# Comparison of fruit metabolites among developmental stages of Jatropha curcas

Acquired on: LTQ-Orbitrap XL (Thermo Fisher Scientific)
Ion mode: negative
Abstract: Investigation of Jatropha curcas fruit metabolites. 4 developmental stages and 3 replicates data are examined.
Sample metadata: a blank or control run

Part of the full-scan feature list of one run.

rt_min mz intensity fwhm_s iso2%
5.01 699.217 9.5e4 39 -
5.19 349.098 7.7e4 21 -
5.28 433.079 7.9e4 12 -
5.31 719.192 3.3e5 16 -
5.31 462.909 1.2e5 14 -
5.31 787.180 9.4e4 11 -
5.31 460.912 8.7e4 14 -
5.31 164.957 8.7e4 11 -
5.31 290.943 7.4e4 12 -
5.34 112.986 4.2e6 11 -
5.34 180.973 2.5e6 7 -
5.34 416.089 2.0e6 12 3
5.34 248.960 1.8e6 7 -
5.34 316.947 1.2e6 7 -
5.34 484.076 7.7e5 11 -
5.34 286.949 7.6e5 12 60
5.34 384.935 5.7e5 7 -
5.34 552.063 3.8e5 7 -
5.34 452.922 3.4e5 7 -
5.34 354.936 3.4e5 11 -
5.34 590.052 3.2e5 14 65
5.34 356.933 2.3e5 11 -
5.34 422.924 2.0e5 7 -
5.34 943.312 1.8e5 12 -
5.34 620.050 1.6e5 7 -
5.34 658.040 1.3e5 9 -
5.34 490.910 1.2e5 7 -
5.34 424.921 1.2e5 7 -
5.34 727.380 1.0e5 12 -
5.37 196.947 8.3e4 9 -
5.40 128.959 1.0e5 12 -
5.40 464.907 8.1e4 11 -
5.72 199.061 7.4e4 28 -
5.84 444.089 2.6e5 9 -
5.84 140.986 2.3e5 11 -
5.84 219.845 1.8e5 11 -
5.84 314.949 9.5e4 14 -
5.87 257.819 1.0e5 9 -
5.87 221.842 1.0e5 14 -
5.87 130.957 8.5e4 7 -
5.87 255.822 7.4e4 16 -
5.90 384.078 2.2e6 11 32
5.90 1135.656 6.2e5 11 29
5.90 160.842 4.9e5 12 -
5.90 162.839 4.0e5 11 -
5.90 254.938 3.1e5 12 -
5.90 256.935 2.9e5 12 -
5.90 197.808 1.5e5 9 -
5.90 164.836 1.4e5 11 -
5.90 406.060 1.0e5 14 -
5.90 195.811 1.0e5 9 -
5.93 865.296 6.4e5 12 29
5.93 649.364 3.3e5 12 37
5.93 258.932 8.6e4 16 -
5.96 508.943 8.1e4 21 -
6.05 225.061 8.5e4 11 -
6.05 199.053 7.4e4 30 -
6.47 343.994 7.3e4 5 -
6.97 199.045 8.1e4 16 -
7.06 235.926 2.7e5 14 -
7.06 511.034 8.3e4 41 -
7.09 281.949 1.0e5 18 -
7.30 160.956 1.4e6 320 -
7.30 699.217 1.4e5 27 -
7.32 661.399 7.7e4 21 -
7.35 411.097 1.9e5 114 -
7.35 1450.794 1.7e5 142 -
7.35 439.934 1.3e5 407 -
7.38 697.210 2.3e6 436 7
7.38 207.059 1.6e6 564 -
7.38 570.067 1.1e6 469 -
7.38 569.074 4.4e5 434 -
7.38 962.496 3.0e5 2808 -
7.44 444.089 2.0e5 29 -
7.47 140.986 1.2e5 39 -
7.53 199.045 7.2e4 34 -
7.65 568.070 2.1e6 439 -
7.65 440.927 9.7e5 580 -
7.65 438.930 7.0e5 1723 -
7.65 442.924 4.5e5 441 -
7.65 572.064 2.6e5 137 -
7.65 446.078 2.0e5 397 -
7.65 1180.434 1.4e5 43 -
7.65 446.069 1.1e5 112 -
7.65 350.109 1.0e5 93 -
7.65 281.957 1.0e5 84 -
8.04 218.962 6.0e6 569 -
8.24 322.122 1.2e5 85 -
8.30 348.094 7.6e4 14 -
8.42 443.928 9.3e4 132 -
8.66 199.030 7.5e4 25 -
9.10 199.026 7.3e4 11 -
9.19 199.028 7.2e4 20 -
9.46 142.975 8.7e4 11 -
9.58 348.094 1.0e5 20 -
9.58 199.027 8.0e4 16 -
9.67 438.133 9.4e4 7 -
9.70 699.217 1.3e5 80 -
9.76 349.098 8.3e4 41 -
10.38 835.352 1.1e5 82 -
10.38 199.018 8.1e4 20 -
10.44 164.950 1.4e5 276 -
10.50 161.960 8.0e4 92 -
10.59 349.098 7.2e4 43 -
10.68 577.368 8.1e4 12 -
11.50 199.013 7.2e4 94 -
11.56 160.956 1.4e6 85 -
12.04 834.359 9.2e4 23 -
12.07 162.953 9.3e5 354 -
12.07 444.921 1.0e5 36 -
12.19 160.956 1.6e6 7 -
12.19 199.008 7.2e4 23 -
12.28 160.956 1.5e6 156 -
12.60 220.959 3.5e6 153 -
12.78 199.008 8.0e4 18 -
12.93 281.949 1.1e5 139 -
12.96 699.216 1.4e5 20 -
13.02 199.004 7.5e4 44 -
13.82 174.956 1.1e5 156 -
13.85 699.216 1.4e5 37 -
13.88 218.962 5.3e6 180 -
14.23 235.925 1.7e5 87 -
14.29 577.521 7.3e4 9 -
14.56 963.499 1.5e5 18 -
14.65 577.312 7.9e4 12 -
15.30 198.997 7.4e4 21 -
15.39 140.986 8.6e4 36 -
15.48 198.999 7.6e4 64 -
15.62 207.059 1.3e6 78 -
16.01 198.999 7.7e4 50 -
16.10 699.216 1.0e5 43 -
16.60 190.928 1.3e5 307 -
16.81 220.958 3.5e6 147 -
16.87 198.998 8.0e4 32 -
17.04 218.961 5.3e6 51 -
17.04 286.949 8.8e4 20 -
17.69 218.961 5.0e6 42 -
17.87 160.956 1.6e6 197 -
18.52 218.961 6.1e6 39 -
18.52 220.958 4.0e6 92 -
18.58 350.108 1.1e5 11 -
18.61 198.991 7.5e4 14 -
19.05 218.961 5.9e6 125 -
19.05 220.958 3.9e6 240 -
19.08 350.109 9.2e4 72 -
19.26 494.031 9.3e4 85 -
19.43 951.072 9.5e4 14 -
19.88 388.968 9.0e4 28 -
20.11 207.059 1.7e6 257 -
20.38 447.092 1.2e5 18 -
20.43 207.059 1.6e6 32 -
20.64 349.097 7.6e4 110 -
20.73 198.986 7.2e4 37 -
20.94 441.930 1.7e5 461 -
20.96 218.961 5.7e6 23 -
21.02 198.986 7.6e4 28 -
21.08 207.059 1.7e6 16 -
21.08 162.953 1.2e6 311 -
21.35 699.216 1.0e5 189 -
21.47 207.059 1.7e6 35 -
21.50 194.988 1.3e5 108 -
21.52 218.961 5.6e6 34 -
21.52 198.983 7.6e4 44 -
21.55 130.992 1.1e5 101 -
21.82 348.092 7.5e4 14 -
21.82 140.986 7.2e4 21 -
21.85 218.961 5.5e6 16 -
21.85 160.956 2.0e6 74 -
21.88 207.059 1.7e6 16 -
22.14 431.097 9.2e4 14 -
22.14 205.089 9.1e4 30 -
22.23 218.961 5.4e6 16 -
22.23 445.030 9.7e4 48 -
22.26 271.066 3.0e5 90 -
22.35 198.984 7.9e4 51 -
22.38 207.059 1.8e6 39 -
22.44 574.169 1.1e5 35 -
22.50 225.061 8.1e4 42 -
22.58 699.216 9.0e4 35 -
22.61 438.964 1.6e5 9 -
22.67 160.956 2.1e6 64 -
22.67 207.059 1.7e6 11 -
22.79 218.961 5.8e6 39 -
23.03 417.071 8.7e4 12 -
23.29 220.958 3.5e6 41 -
23.41 207.059 1.7e6 12 -
23.44 577.417 7.2e4 12 -
23.53 198.983 7.8e4 62 -
23.76 171.066 2.8e5 11 -
23.79 207.059 1.8e6 28 -
23.94 244.985 3.3e5 37 -
23.97 322.122 1.1e5 237 -
24.17 207.059 1.8e6 11 -
24.23 162.953 1.3e6 178 -
24.64 207.059 1.8e6 37 -
24.64 834.359 9.2e4 37 -
24.73 198.981 8.0e4 72 -
24.76 219.105 9.8e4 55 -
24.88 833.356 1.8e5 480 -
24.88 699.216 1.1e5 134 -
25.20 160.956 2.1e6 127 -
25.20 249.031 1.0e5 14 -
25.23 180.989 2.7e5 65 -
25.26 220.958 3.8e6 139 -
25.26 162.953 1.3e6 39 -
25.26 244.985 4.6e5 71 -
25.26 877.329 1.6e5 1129 -
25.26 661.398 8.6e4 113 -
25.35 207.059 1.8e6 58 -
25.47 198.977 7.3e4 9 -
25.53 160.956 2.1e6 18 -
25.59 162.953 1.5e6 233 -
25.61 187.097 2.3e5 11 -
25.73 172.088 4.7e5 203 -
25.76 198.976 7.3e4 44 -
25.82 443.927 9.5e4 104 -
26.09 207.059 2.0e6 19 -
26.23 207.059 1.6e6 9 -
26.23 699.216 9.7e4 120 -
26.26 198.973 7.6e4 21 -
26.38 160.956 2.3e6 62 -
26.38 207.059 2.0e6 141 -
26.41 209.055 9.0e4 23 -
26.56 220.958 4.0e6 51 -
26.56 112.985 3.2e5 237 -
26.56 362.075 1.2e5 147 -
26.56 835.352 1.2e5 138 -
26.70 198.973 7.5e4 21 -
26.76 649.191 7.3e4 106 -
27.00 577.128 7.5e4 14 -
27.09 286.949 9.8e4 79 -
27.12 233.121 1.0e5 26 -
27.23 1320.650 2.1e5 781 -
27.26 160.956 2.2e6 58 -
27.26 1052.287 9.0e4 41 -
27.29 220.959 3.8e6 125 -
27.29 521.045 2.2e5 132 -
27.29 350.109 9.7e4 39 -
27.32 349.098 7.4e4 28 -
27.62 345.085 4.4e5 344 -
27.82 198.970 8.5e4 41 -
27.94 242.175 2.0e5 71 -
27.94 335.057 8.8e4 87 -
27.94 347.082 7.2e4 56 -
28.18 201.113 9.9e4 16 -
28.47 350.108 9.1e4 95 -
28.50 198.971 7.4e4 14 -
28.53 230.986 1.3e6 35 -
28.56 294.981 1.3e6 35 -
28.62 160.956 2.2e6 53 -
28.79 160.956 2.3e6 18 -
28.88 164.950 2.3e5 578 -
29.03 257.175 8.4e4 71 -
29.24 661.398 8.5e4 85 -
29.35 247.136 1.1e5 19 -
29.38 220.959 3.5e6 51 -
29.62 423.944 9.8e4 46 -
29.68 405.052 7.6e4 118 -
29.77 160.956 2.4e6 49 -
29.97 1148.693 7.7e4 16 -
30.12 183.004 8.8e4 25 -
30.38 162.953 1.6e6 138 -
30.38 648.188 2.0e5 318 -
30.44 198.963 7.3e4 41 -
30.47 425.941 7.8e4 35 -
30.50 283.066 7.5e4 85 -
30.56 299.080 1.1e5 95 -
30.59 281.069 6.8e5 268 -
30.65 519.048 2.9e5 159 -
30.68 327.075 2.4e5 251 -
30.68 172.088 1.6e5 16 -
30.83 282.069 1.2e5 60 -
30.91 198.963 7.7e4 23 -
30.94 362.075 1.1e5 157 -
30.97 699.216 1.2e5 110 -
31.06 348.093 7.7e4 14 -
31.12 160.956 2.6e6 7 -
31.15 1321.646 2.0e5 1019 -
31.27 699.217 9.4e4 37 -
31.50 261.152 1.2e5 16 -
31.56 160.956 2.6e6 37 -
31.59 1322.648 1.3e5 360 -
31.71 242.175 2.5e5 9 -
31.71 415.109 1.1e5 134 -
31.83 187.134 1.1e5 37 -
31.88 344.978 2.3e6 14 -
31.91 280.982 2.0e6 14 -
31.91 701.128 1.1e5 11 -
31.97 348.095 1.0e5 18 -
32.09 198.964 7.2e4 51 -
32.30 198.964 7.2e4 48 -
32.50 160.956 2.7e6 76 -
32.50 162.953 1.6e6 106 -
32.80 349.098 7.3e4 32 -
32.83 112.985 2.1e5 72 -
32.83 492.125 1.6e5 26 -
32.89 267.108 2.5e5 238 -
32.97 350.109 1.0e5 65 -
33.18 483.271 8.5e4 60 -
33.30 289.183 1.5e5 106 -
33.47 264.967 5.2e5 7 -
33.47 401.148 4.0e5 177 -
33.47 112.985 2.2e5 140 -
33.47 393.116 9.1e4 41 -
33.62 275.168 1.2e5 37 -
33.65 198.963 7.4e4 65 -
33.80 160.956 2.7e6 39 -
33.83 162.953 1.8e6 32 -
33.97 160.956 2.8e6 9 -
34.03 419.246 1.1e5 53 -
34.27 160.956 2.8e6 28 -
34.45 214.134 1.7e5 178 -
34.47 338.133 7.4e4 95 -
34.50 418.138 1.4e5 184 -
34.53 160.956 2.9e6 25 -
34.53 162.953 1.8e6 49 -
34.56 348.108 7.3e4 23 -
34.80 355.142 1.2e5 37 -
34.83 577.108 2.5e5 44 -
34.83 198.963 7.7e4 34 -
34.86 162.953 1.8e6 19 -
35.00 330.979 1.0e6 12 -
35.03 394.975 1.3e6 12 -
35.09 193.087 7.2e4 16 -
35.12 198.961 7.8e4 14 -
35.30 201.149 1.8e5 26 -
35.53 160.956 2.8e6 58 -
35.56 144.992 1.1e5 14 -
35.74 198.963 7.3e4 39 -
35.77 433.235 7.3e4 85 -
35.80 375.293 2.4e5 90 -
35.98 407.282 1.3e5 144 -
36.03 678.396 1.5e5 48 -
36.18 454.267 7.2e4 21 -
36.27 198.965 7.4e4 41 -
36.30 303.199 1.2e5 137 -
36.36 416.089 1.9e5 1400 -
36.48 492.125 1.7e5 19 -
36.48 490.128 1.5e5 21 -
36.51 485.281 1.6e5 197 -
36.56 162.953 2.1e6 133 -
36.59 786.443 7.9e4 26 -
36.68 706.230 7.2e4 22 -
36.71 297.076 3.5e5 15 -
36.71 251.075 2.4e5 13 -
36.71 628.013 7.7e4 13 -
36.73 251.071 4.0e7 13 1
36.73 503.148 9.6e6 12 5
36.73 287.047 1.2e6 15 27
36.73 539.125 4.2e5 15 32
36.73 314.066 1.6e5 17 -
36.73 475.034 1.6e5 13 -
36.73 397.000 9.7e4 13 -
36.76 600.179 2.5e6 12 5
36.76 471.040 1.5e6 13 64
36.76 251.066 3.2e5 10 -
36.76 723.118 2.5e5 12 60
36.76 852.258 2.2e5 12 -
36.76 659.343 1.3e5 13 -
36.76 251.081 9.3e4 13 -
36.76 251.058 8.4e4 12 -
36.76 251.082 8.2e4 8 -
36.79 251.063 1.3e5 15 -
36.79 1351.756 7.2e4 17 -
36.82 293.175 3.0e5 12 -
36.82 251.060 1.2e5 10 -
37.10 198.968 7.4e4 35 -
37.19 661.399 8.2e4 69 -
37.28 160.956 3.2e6 91 -
37.28 144.992 9.1e4 16 -
37.31 162.953 2.0e6 7 -
37.31 305.115 1.2e5 9 -
37.31 439.934 9.3e4 33 -
37.31 350.109 7.4e4 114 -
37.40 494.968 8.8e4 81 -
37.52 492.125 1.7e5 48 -
37.52 288.946 7.2e4 110 -
37.75 198.965 7.3e4 58 -
37.78 576.114 8.1e4 74 -
37.87 699.217 9.2e4 148 -
37.96 380.976 5.5e5 12 -
37.99 444.971 7.9e5 16 -
38.10 239.128 1.2e5 11 -
38.13 376.296 8.7e4 18 -
38.19 403.251 3.1e5 319 -
38.37 162.953 2.2e6 99 -
38.37 1135.654 1.0e5 65 -
38.37 480.007 7.5e4 23 -
38.40 592.049 7.8e4 67 -
38.49 578.111 7.5e4 97 -
38.52 317.215 1.2e5 202 -
38.55 160.956 3.3e6 106 -
38.58 215.165 2.2e5 25 -
38.66 575.111 4.4e5 191 -
38.72 704.251 1.6e5 192 -
38.78 338.132 1.1e5 99 -
38.81 198.961 7.3e4 12 -
38.84 418.138 2.0e5 138 -
38.84 383.137 1.8e5 185 -
38.84 404.255 7.2e4 62 -
